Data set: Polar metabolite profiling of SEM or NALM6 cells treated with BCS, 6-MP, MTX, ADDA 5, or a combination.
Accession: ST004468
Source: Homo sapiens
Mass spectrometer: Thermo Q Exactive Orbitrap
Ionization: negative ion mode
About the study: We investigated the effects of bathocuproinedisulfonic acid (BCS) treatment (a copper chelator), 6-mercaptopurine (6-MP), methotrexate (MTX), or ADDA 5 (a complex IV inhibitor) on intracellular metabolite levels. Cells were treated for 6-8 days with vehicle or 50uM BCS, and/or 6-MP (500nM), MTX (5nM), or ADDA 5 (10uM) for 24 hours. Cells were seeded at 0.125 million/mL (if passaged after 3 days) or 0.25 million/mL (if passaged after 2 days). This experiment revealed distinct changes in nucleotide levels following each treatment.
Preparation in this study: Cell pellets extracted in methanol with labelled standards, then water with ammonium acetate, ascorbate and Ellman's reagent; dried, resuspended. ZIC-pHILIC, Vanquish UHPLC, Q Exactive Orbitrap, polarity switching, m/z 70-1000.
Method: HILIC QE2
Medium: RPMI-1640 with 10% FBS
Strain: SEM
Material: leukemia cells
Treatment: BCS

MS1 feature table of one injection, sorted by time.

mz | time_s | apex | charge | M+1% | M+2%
123.992 | 221 | 1.8e5 | - | - | -
520.964 | 223 | 1.7e6 | - | - | -
128.965 | 223 | 2.1e6 | - | - | -
185.961 | 223 | 1.5e6 | - | - | -
92.014 | 223 | 1.4e6 | - | - | -
257.876 | 223 | 6.2e5 | - | - | -
83.014 | 223 | 5.4e5 | - | - | -
184.953 | 223 | 5.3e5 | - | - | -
187.961 | 223 | 5.2e5 | - | - | -
111.988 | 223 | 4.6e5 | - | - | -
260.969 | 223 | 4.5e5 | - | - | -
394.765 | 223 | 4.3e5 | - | - | -
426.711 | 223 | 3.5e5 | - | - | -
206.991 | 223 | 3.2e5 | - | - | -
187.949 | 223 | 3.2e5 | - | - | -
306.847 | 223 | 2.0e5 | - | - | -
112.988 | 224 | 1.7e6 | - | - | -
94.996 | 224 | 1.6e6 | - | - | -
321.985 | 224 | 1.4e6 | 1 | 25 | -
153.990 | 224 | 9.0e5 | - | - | -
144.960 | 224 | 7.5e5 | - | - | -
154.995 | 224 | 6.2e5 | - | - | -
215.988 | 224 | 4.9e5 | - | - | -
109.985 | 224 | 4.8e5 | - | - | -
228.052 | 224 | 3.8e5 | - | - | -
322.980 | 226 | 1.5e6 | - | - | -
80.980 | 226 | 5.6e5 | - | - | -
262.977 | 226 | 3.9e5 | - | - | -
163.052 | 226 | 3.1e5 | - | - | -
395.171 | 227 | 1.2e6 | - | - | -
335.947 | 227 | 3.8e5 | - | - | -
258.090 | 227 | 1.8e6 | 1 | 14 | -
307.003 | 227 | 1.2e6 | - | - | -
230.947 | 227 | 1.1e6 | - | - | -
156.967 | 227 | 1.0e6 | - | - | -
155.964 | 227 | 8.6e5 | - | - | -
295.964 | 227 | 8.1e5 | - | - | -
108.996 | 227 | 7.3e5 | - | - | -
83.991 | 227 | 7.3e5 | - | - | -
383.951 | 227 | 5.3e5 | - | - | -
229.999 | 227 | 5.2e5 | - | - | -
230.976 | 227 | 3.8e5 | - | - | -
341.956 | 227 | 3.3e5 | - | - | -
307.126 | 228 | 5.4e5 | - | - | -
641.945 | 228 | 3.2e5 | - | - | -
153.990 | 229 | 1.1e6 | - | - | -
305.978 | 229 | 6.0e5 | - | - | -
244.008 | 229 | 6.0e5 | - | - | -
152.940 | 229 | 4.7e5 | - | - | -
286.971 | 229 | 4.5e5 | - | - | -
226.009 | 230 | 1.3e6 | - | - | -
290.957 | 230 | 6.7e5 | - | - | -
192.031 | 230 | 1.7e6 | - | - | -
141.956 | 230 | 9.8e5 | - | - | -
136.995 | 230 | 9.1e5 | - | - | -
306.843 | 230 | 6.6e5 | - | - | -
126.987 | 230 | 6.0e5 | - | - | -
153.008 | 232 | 1.2e6 | - | - | -
140.991 | 232 | 1.0e6 | - | - | -
242.005 | 232 | 6.5e5 | - | - | -
288.974 | 232 | 6.0e5 | - | - | -
147.016 | 232 | 4.7e5 | - | - | -
823.916 | 233 | 1.8e6 | - | - | -
293.953 | 233 | 7.7e5 | - | - | -
87.996 | 233 | 5.8e5 | - | - | -
258.015 | 233 | 5.7e5 | - | - | -
258.024 | 234 | 7.2e5 | - | - | -
121.042 | 234 | 1.1e6 | - | - | -
136.991 | 234 | 7.8e5 | - | - | -
109.985 | 234 | 7.0e5 | - | - | -
140.052 | 234 | 6.5e5 | - | - | -
245.972 | 234 | 4.3e5 | - | - | -
260.089 | 234 | 3.9e5 | - | - | -
153.990 | 236 | 1.8e6 | - | - | -
108.005 | 236 | 9.0e5 | - | - | -
84.975 | 236 | 5.3e5 | - | - | -
395.023 | 237 | 8.2e5 | - | - | -
394.915 | 237 | 8.1e5 | - | - | -
154.995 | 237 | 1.2e6 | - | - | -
151.995 | 237 | 1.2e6 | - | - | -
307.127 | 237 | 9.7e5 | - | - | -
309.993 | 237 | 8.2e5 | - | - | -
257.947 | 237 | 7.1e5 | - | - | -
824.911 | 239 | 1.7e6 | - | - | -
139.965 | 239 | 1.3e6 | - | - | -
168.967 | 239 | 1.1e6 | - | - | -
87.996 | 239 | 9.2e5 | - | - | -
259.966 | 239 | 8.5e5 | - | - | -
257.951 | 240 | 1.7e6 | - | - | -
307.000 | 240 | 1.7e6 | - | - | -
229.999 | 240 | 1.4e6 | - | - | -
395.015 | 240 | 1.2e6 | - | - | -
258.875 | 240 | 8.4e5 | - | - | -
263.972 | 240 | 8.3e5 | - | - | -
215.988 | 242 | 1.7e6 | - | - | -
173.008 | 242 | 1.6e6 | - | - | -
138.943 | 242 | 1.2e6 | - | - | -
395.179 | 243 | 2.0e6 | - | - | -
258.028 | 243 | 1.2e6 | - | - | -
394.923 | 243 | 1.6e6 | - | - | -
92.014 | 243 | 1.5e6 | - | - | -
307.130 | 243 | 1.4e6 | - | - | -
87.996 | 243 | 1.3e6 | - | - | -
109.988 | 243 | 9.8e5 | - | - | -
262.983 | 243 | 9.4e5 | - | - | -
263.992 | 243 | 7.8e5 | - | - | -
246.970 | 243 | 5.8e5 | - | - | -
261.974 | 244 | 2.0e6 | - | - | -
129.032 | 245 | 1.6e6 | - | - | -
139.030 | 245 | 1.1e6 | - | - | -
291.950 | 245 | 8.3e5 | - | - | -
286.972 | 245 | 8.2e5 | - | - | -
140.991 | 246 | 1.9e6 | - | - | -
275.013 | 246 | 1.4e6 | - | - | -
125.999 | 246 | 9.3e5 | - | - | -
257.932 | 246 | 8.0e5 | - | - | -
138.944 | 247 | 1.6e6 | - | - | -
812.923 | 249 | 2.1e6 | - | - | -
229.999 | 249 | 1.9e6 | - | - | -
258.875 | 249 | 1.1e6 | - | - | -
189.980 | 250 | 2.1e6 | - | - | -
307.126 | 250 | 1.8e6 | - | - | -
233.977 | 250 | 1.5e6 | - | - | -
108.004 | 252 | 1.4e6 | - | - | -
230.078 | 252 | 1.1e6 | - | - | -
259.094 | 252 | 9.9e5 | - | - | -
416.948 | 252 | 8.6e5 | - | - | -
230.003 | 252 | 8.3e5 | - | - | -
205.983 | 252 | 8.0e5 | - | - | -
247.977 | 253 | 2.1e6 | - | - | -
261.990 | 253 | 2.0e6 | - | - | -
306.844 | 253 | 1.7e6 | - | - | -
302.967 | 253 | 1.1e6 | - | - | -
459.912 | 253 | 8.5e5 | - | - | -
134.049 | 255 | 2.1e6 | - | - | -
88.106 | 255 | 8.8e5 | - | - | -
258.025 | 256 | 1.9e6 | - | - | -
395.015 | 256 | 1.4e6 | - | - | -
288.974 | 256 | 8.1e5 | - | - | -
164.019 | 258 | 2.2e6 | - | - | -
812.922 | 258 | 2.0e6 | - | - | -
823.916 | 258 | 1.9e6 | - | - | -
352.981 | 258 | 1.9e6 | - | - | -
218.975 | 258 | 1.3e6 | - | - | -
258.016 | 259 | 1.9e6 | - | - | -
202.014 | 259 | 1.2e6 | - | - | -
258.872 | 259 | 1.0e6 | - | - | -
321.985 | 259 | 1.0e6 | - | - | -
286.972 | 259 | 9.0e5 | - | - | -
151.995 | 260 | 1.6e6 | - | - | -
246.969 | 260 | 1.6e6 | - | - | -
257.943 | 262 | 1.2e6 | - | - | -
80.980 | 262 | 1.3e6 | - | - | -
394.924 | 263 | 2.1e6 | - | - | -
198.015 | 263 | 2.0e6 | - | - | -
275.013 | 263 | 1.7e6 | - | - | -
259.963 | 263 | 1.5e6 | - | - | -
217.983 | 263 | 1.3e6 | - | - | -
136.005 | 263 | 1.1e6 | - | - | -
178.988 | 265 | 1.6e6 | - | - | -
230.996 | 266 | 1.6e6 | - | - | -
288.974 | 266 | 1.3e6 | - | - | -
258.875 | 266 | 1.1e6 | - | - | -
340.954 | 266 | 9.6e5 | - | - | -
394.916 | 268 | 2.0e6 | - | - | -
229.999 | 268 | 2.0e6 | - | - | -
139.030 | 268 | 1.6e6 | - | - | -
263.972 | 268 | 1.2e6 | - | - | -
244.007 | 268 | 9.9e5 | - | - | -
261.221 | 269 | 1.0e6 | - | - | -
153.947 | 269 | 1.3e6 | - | - | -
307.128 | 271 | 1.9e6 | - | - | -
259.872 | 271 | 1.4e6 | - | - | -
229.894 | 271 | 1.1e6 | - | - | -
138.944 | 272 | 2.0e6 | - | - | -
202.014 | 272 | 1.8e6 | - | - | -
263.992 | 272 | 1.3e6 | - | - | -
257.943 | 274 | 1.5e6 | - | - | -
244.007 | 274 | 1.4e6 | - | - | -
153.988 | 274 | 1.4e6 | - | - | -
192.980 | 274 | 1.4e6 | - | - | -
260.000 | 274 | 1.2e6 | - | - | -
230.004 | 274 | 1.1e6 | - | - | -
289.983 | 275 | 1.5e6 | - | - | -
288.974 | 275 | 1.1e6 | - | - | -
201.997 | 276 | 1.8e6 | - | - | -
78.906 | 276 | 1.7e6 | - | - | -
173.027 | 276 | 1.6e6 | - | - | -
352.981 | 276 | 1.5e6 | - | - | -
227.000 | 276 | 1.5e6 | - | - | -
272.002 | 276 | 1.5e6 | - | - | -
217.983 | 276 | 1.4e6 | - | - | -
258.874 | 276 | 1.1e6 | - | - | -
147.016 | 278 | 1.7e6 | - | - | -
140.991 | 278 | 1.6e6 | - | - | -
242.005 | 278 | 1.2e6 | - | - | -
108.004 | 279 | 2.2e6 | - | - | -
260.002 | 279 | 1.6e6 | - | - | -
394.924 | 280 | 1.5e6 | - | - | -
139.031 | 281 | 2.1e6 | - | - | -
